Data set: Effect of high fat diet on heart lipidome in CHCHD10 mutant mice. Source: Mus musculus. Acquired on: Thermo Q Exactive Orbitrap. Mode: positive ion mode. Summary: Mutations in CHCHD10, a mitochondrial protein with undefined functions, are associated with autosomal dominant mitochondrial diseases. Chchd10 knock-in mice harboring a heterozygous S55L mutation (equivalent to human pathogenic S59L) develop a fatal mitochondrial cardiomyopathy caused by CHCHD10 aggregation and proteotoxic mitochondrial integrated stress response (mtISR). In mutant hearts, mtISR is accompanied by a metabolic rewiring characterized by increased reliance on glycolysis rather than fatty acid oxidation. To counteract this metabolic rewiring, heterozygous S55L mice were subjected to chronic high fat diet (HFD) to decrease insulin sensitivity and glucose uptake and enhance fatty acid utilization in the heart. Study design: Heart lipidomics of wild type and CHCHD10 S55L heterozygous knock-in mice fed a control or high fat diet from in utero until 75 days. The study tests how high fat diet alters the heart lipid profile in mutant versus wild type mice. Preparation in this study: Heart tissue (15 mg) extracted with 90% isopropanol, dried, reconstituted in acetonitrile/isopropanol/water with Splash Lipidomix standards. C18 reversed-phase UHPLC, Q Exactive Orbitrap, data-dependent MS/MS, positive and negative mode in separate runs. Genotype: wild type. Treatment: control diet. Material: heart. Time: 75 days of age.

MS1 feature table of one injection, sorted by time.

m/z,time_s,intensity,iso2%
925.8991,1446,2.5e6,-
651.5331,1446,1.0e6,-
962.8149,1447,3.7e6,-
1093.8970,1447,1.9e6,-
625.5181,1447,1.4e6,-
1028.8587,1449,2.8e6,-
886.8613,1449,2.2e6,-
883.7715,1451,6.5e6,41
570.5462,1451,5.8e6,-
938.8131,1451,5.4e6,-
549.4874,1451,4.8e6,-
892.8297,1451,4.0e6,-
523.4720,1451,3.1e6,-
871.8456,1451,2.0e6,-
856.8112,1451,2.0e6,-
906.8463,1453,4.0e6,-
901.6836,1453,3.4e6,-
875.8593,1453,3.1e6,-
858.7612,1453,2.7e6,-
885.8608,1454,2.7e6,-
893.8357,1454,2.2e6,-
941.8292,1455,5.3e6,-
931.8502,1455,4.7e6,-
857.7598,1457,5.3e6,-
853.7257,1457,4.2e6,-
921.7278,1458,3.9e6,-
895.7153,1458,3.0e6,-
920.7697,1458,2.4e6,-
869.6997,1458,8.5e5,-
551.5034,1459,2.2e6,-
956.7722,1460,3.5e6,-
792.5530,1460,1.9e6,-
834.5986,1460,1.3e6,-
1022.9077,1461,3.6e6,-
992.8613,1461,1.8e6,-
909.7885,1461,1.6e6,-
971.7463,1461,8.4e5,-
991.8467,1461,8.1e5,-
1011.9130,1463,6.0e6,-
1036.9221,1463,5.1e6,-
947.7445,1463,2.1e6,-
932.8097,1463,1.6e6,-
814.6681,1463,1.3e6,-
973.7576,1463,1.0e6,-
810.5981,1463,9.6e5,-
919.7701,1463,8.7e5,-
388.3414,1463,3.6e5,-
983.8019,1464,1.5e6,-
1007.8775,1464,1.4e6,-
893.7546,1464,9.9e5,-
964.8299,1465,3.5e6,-
856.7737,1465,1.3e6,-
649.5181,1465,1.2e6,-
532.4110,1465,6.9e5,-
966.8444,1466,3.0e6,-
880.7748,1467,4.4e6,-
924.7484,1467,3.8e6,-
934.8221,1469,4.5e6,-
967.8468,1470,2.8e6,-
919.8491,1471,4.5e6,-
904.9149,1471,2.9e6,-
898.7363,1471,2.1e6,-
923.7448,1472,3.9e6,-
935.8244,1472,3.8e6,-
907.8417,1472,3.4e6,-
859.7761,1472,3.1e6,-
876.8717,1473,5.4e6,-
885.7920,1473,4.4e6,-
998.9066,1473,4.0e6,-
933.7872,1475,5.5e6,-
882.7959,1475,5.4e6,-
894.8443,1475,3.4e6,-
897.7291,1476,3.7e6,-
629.5492,1476,1.3e6,-
908.8609,1477,3.3e6,-
1030.8751,1477,2.0e6,-
899.7396,1477,6.6e5,-
976.8290,1478,1.4e6,-
663.4538,1479,1.4e6,-
1038.9390,1481,1.6e6,-
1024.9258,1481,1.1e6,-
985.8187,1481,1.0e6,-
795.6270,1481,9.2e5,-
810.7530,1481,9.0e5,-
863.7883,1481,7.9e5,-
591.5336,1481,7.6e5,-
532.4110,1481,7.6e5,-
1036.9247,1481,7.5e5,-
884.8044,1482,5.9e6,-
858.7898,1482,3.8e6,-
834.6005,1482,3.8e6,-
810.5989,1482,2.0e6,-
760.5834,1482,1.7e6,-
813.6550,1482,1.3e6,-
793.5572,1482,9.2e5,-
796.7365,1482,9.1e5,-
808.5816,1482,5.7e5,-
748.5265,1482,5.6e5,-
815.6730,1482,5.1e5,-
959.8026,1483,3.1e6,-
